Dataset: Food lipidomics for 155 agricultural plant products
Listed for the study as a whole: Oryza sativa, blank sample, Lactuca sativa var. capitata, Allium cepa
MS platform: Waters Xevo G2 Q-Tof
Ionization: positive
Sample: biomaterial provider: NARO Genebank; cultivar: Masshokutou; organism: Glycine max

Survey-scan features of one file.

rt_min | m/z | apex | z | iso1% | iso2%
14.26 | 267.1459 | 8.3e2 | - | - | -
14.26 | 170.1292 | 1.4e3 | - | - | -
14.26 | 199.0937 | 1.3e3 | - | - | -
14.26 | 151.1071 | 8.5e2 | - | - | -
14.26 | 205.0796 | 7.3e2 | - | - | -
14.26 | 283.1555 | 5.9e2 | - | - | -
14.27 | 188.9586 | 1.5e3 | - | - | -
14.27 | 239.1249 | 9.3e2 | - | - | -
14.27 | 229.1762 | 8.0e2 | - | - | -
14.27 | 127.0759 | 6.7e2 | - | - | -
14.27 | 101.0612 | 5.6e2 | - | - | -
14.27 | 199.0967 | 5.8e2 | - | - | -
14.28 | 213.1110 | 1.6e3 | - | - | -
14.28 | 181.0857 | 1.0e3 | - | - | -
14.28 | 269.1412 | 9.0e2 | - | - | -
14.28 | 295.1898 | 6.7e2 | - | - | -
14.28 | 391.2856 | 6.3e2 | - | - | -
14.28 | 187.0909 | 5.7e2 | - | - | -
14.28 | 257.1426 | 5.7e2 | - | - | -
14.28 | 130.1635 | 8.0e2 | - | - | -
14.29 | 244.1569 | 7.0e2 | - | - | -
14.29 | 260.1470 | 1.1e3 | - | - | -
14.29 | 267.1241 | 9.6e2 | - | - | -
14.29 | 139.0760 | 8.5e2 | - | - | -
14.29 | 391.2740 | 8.4e2 | - | - | -
14.29 | 318.1924 | 6.7e2 | - | - | -
14.29 | 288.1789 | 1.1e3 | - | - | -
14.29 | 290.1624 | 8.1e2 | - | - | -
14.29 | 267.1497 | 6.3e2 | - | - | -
14.30 | 239.1316 | 1.2e3 | - | - | -
14.30 | 267.1147 | 7.1e2 | - | - | -
14.30 | 269.1729 | 6.9e2 | - | - | -
14.30 | 199.1011 | 6.7e2 | - | - | -
14.30 | 225.1506 | 6.5e2 | - | - | -
14.30 | 157.0867 | 1.3e3 | - | - | -
14.30 | 171.1489 | 9.9e2 | - | - | -
14.30 | 167.1048 | 9.7e2 | - | - | -
14.31 | 229.1448 | 1.4e3 | - | - | -
14.31 | 279.1637 | 1.1e3 | - | - | -
14.31 | 195.1007 | 9.6e2 | - | - | -
14.31 | 239.1290 | 9.1e2 | - | - | -
14.31 | 272.1492 | 6.4e2 | - | - | -
14.31 | 260.1496 | 1.3e3 | - | - | -
14.31 | 211.1000 | 7.9e2 | - | - | -
14.32 | 171.1062 | 9.0e2 | - | - | -
14.32 | 267.1566 | 7.9e2 | - | - | -
14.32 | 225.1121 | 1.1e3 | - | - | -
14.32 | 251.1832 | 9.2e2 | - | - | -
14.32 | 227.2006 | 8.7e2 | - | - | -
14.32 | 201.1115 | 7.9e2 | - | - | -
14.32 | 223.1324 | 6.7e2 | - | - | -
14.32 | 195.1040 | 6.1e2 | - | - | -
14.32 | 209.1183 | 9.7e2 | - | - | -
14.32 | 169.1231 | 8.8e2 | - | - | -
14.33 | 246.1715 | 9.4e2 | - | - | -
14.33 | 223.1685 | 8.5e2 | - | - | -
14.33 | 182.1897 | 5.7e2 | - | - | -
14.33 | 198.1600 | 6.6e2 | - | - | -
14.34 | 215.1612 | 7.1e2 | - | - | -
14.34 | 231.1217 | 7.0e2 | - | - | -
14.34 | 248.1556 | 5.9e2 | - | - | -
14.34 | 271.1519 | 5.8e2 | - | - | -
14.34 | 243.1233 | 6.1e2 | - | - | -
14.34 | 185.0820 | 5.9e2 | - | - | -
14.34 | 251.1244 | 5.7e2 | - | - | -
14.35 | 229.1405 | 1.4e3 | - | - | -
14.35 | 167.1074 | 1.3e3 | - | - | -
14.35 | 197.1536 | 5.8e2 | - | - | -
14.35 | 228.2023 | 8.9e2 | - | - | -
14.35 | 225.1511 | 7.6e2 | - | - | -
14.35 | 170.1312 | 1.2e3 | - | - | -
14.35 | 190.9588 | 1.1e3 | - | - | -
14.35 | 163.1277 | 7.7e2 | - | - | -
14.35 | 245.1400 | 7.3e2 | - | - | -
14.36 | 251.1764 | 6.2e2 | - | - | -
14.36 | 316.1643 | 6.1e2 | - | - | -
14.36 | 121.1010 | 6.0e2 | - | - | -
14.36 | 183.1000 | 1.7e3 | - | - | -
14.36 | 193.1464 | 7.2e2 | - | - | -
14.37 | 119.0907 | 1.1e3 | - | - | -
14.37 | 213.1440 | 9.6e2 | - | - | -
14.37 | 181.1231 | 9.2e2 | - | - | -
14.37 | 185.1177 | 8.8e2 | - | - | -
14.37 | 311.1811 | 7.1e2 | - | - | -
14.37 | 256.1557 | 6.3e2 | - | - | -
14.37 | 197.1115 | 6.2e2 | - | - | -
14.38 | 288.1800 | 9.5e2 | - | - | -
14.38 | 211.0950 | 8.5e2 | - | - | -
14.38 | 241.1436 | 8.6e2 | - | - | -
14.38 | 269.2491 | 7.7e2 | - | - | -
14.38 | 251.1791 | 7.4e2 | - | - | -
14.38 | 199.1672 | 6.5e2 | - | - | -
14.38 | 195.1014 | 6.5e2 | - | - | -
14.38 | 237.1776 | 6.2e2 | - | - | -
14.38 | 274.1676 | 9.2e2 | - | - | -
14.38 | 269.1725 | 7.9e2 | - | - | -
14.38 | 283.1509 | 7.3e2 | - | - | -
14.38 | 113.0602 | 6.3e2 | - | - | -
14.39 | 244.1527 | 1.0e3 | - | - | -
14.39 | 123.0763 | 9.9e2 | - | - | -
14.39 | 151.1038 | 7.0e2 | - | - | -
14.40 | 225.1070 | 8.3e2 | - | - | -
14.40 | 177.0976 | 7.5e2 | - | - | -
14.41 | 255.1581 | 1.0e3 | - | - | -
14.41 | 187.0971 | 7.8e2 | - | - | -
14.41 | 262.1640 | 7.3e2 | - | - | -
14.41 | 228.2067 | 6.9e2 | - | - | -
14.41 | 188.9569 | 1.0e3 | - | - | -
14.41 | 167.0741 | 6.0e2 | - | - | -
14.42 | 129.0998 | 7.6e2 | - | - | -
14.42 | 330.1977 | 6.3e2 | - | - | -
14.42 | 211.1286 | 1.5e3 | - | - | -
14.42 | 318.1917 | 8.0e2 | - | - | -
14.42 | 193.1246 | 6.2e2 | - | - | -
14.42 | 267.1244 | 6.1e2 | - | - | -
14.42 | 193.1444 | 6.0e2 | - | - | -
14.42 | 277.1791 | 5.7e2 | - | - | -
14.43 | 271.1562 | 8.2e2 | - | - | -
14.43 | 185.0786 | 6.2e2 | - | - | -
14.43 | 255.1244 | 6.1e2 | - | - | -
14.43 | 149.0247 | 1.1e3 | - | - | -
14.43 | 267.1590 | 9.2e2 | - | - | -
14.43 | 279.1695 | 8.4e2 | - | - | -
14.43 | 285.1735 | 6.8e2 | - | - | -
14.43 | 241.1470 | 6.0e2 | - | - | -
14.43 | 276.1792 | 5.9e2 | - | - | -
14.44 | 201.1148 | 1.0e3 | - | - | -
14.44 | 255.1638 | 9.5e2 | - | - | -
14.44 | 279.1520 | 1.2e3 | - | - | -
14.44 | 225.1111 | 9.6e2 | - | - | -
14.45 | 262.1647 | 8.8e2 | - | - | -
14.45 | 179.1085 | 6.2e2 | - | - | -
14.45 | 223.1399 | 5.7e2 | - | - | -
14.45 | 185.0834 | 7.5e2 | - | - | -
14.45 | 271.1860 | 5.9e2 | - | - | -
14.45 | 127.0752 | 5.7e2 | - | - | -
14.45 | 255.1940 | 8.1e2 | - | - | -
14.46 | 185.1177 | 7.4e2 | - | - | -
14.46 | 304.1796 | 5.8e2 | - | - | -
14.46 | 243.1615 | 5.8e2 | - | - | -
14.47 | 211.1335 | 1.9e3 | - | - | -
14.47 | 213.1368 | 1.3e3 | - | - | -
14.47 | 187.1043 | 7.5e2 | - | - | -
14.47 | 171.0993 | 7.3e2 | - | - | -
14.47 | 297.1675 | 7.2e2 | - | - | -
14.47 | 265.2149 | 6.6e2 | - | - | -
14.48 | 274.1661 | 9.4e2 | - | - | -
14.48 | 245.1393 | 7.0e2 | - | - | -
14.48 | 228.1358 | 6.6e2 | - | - | -
14.48 | 269.1428 | 6.5e2 | - | - | -
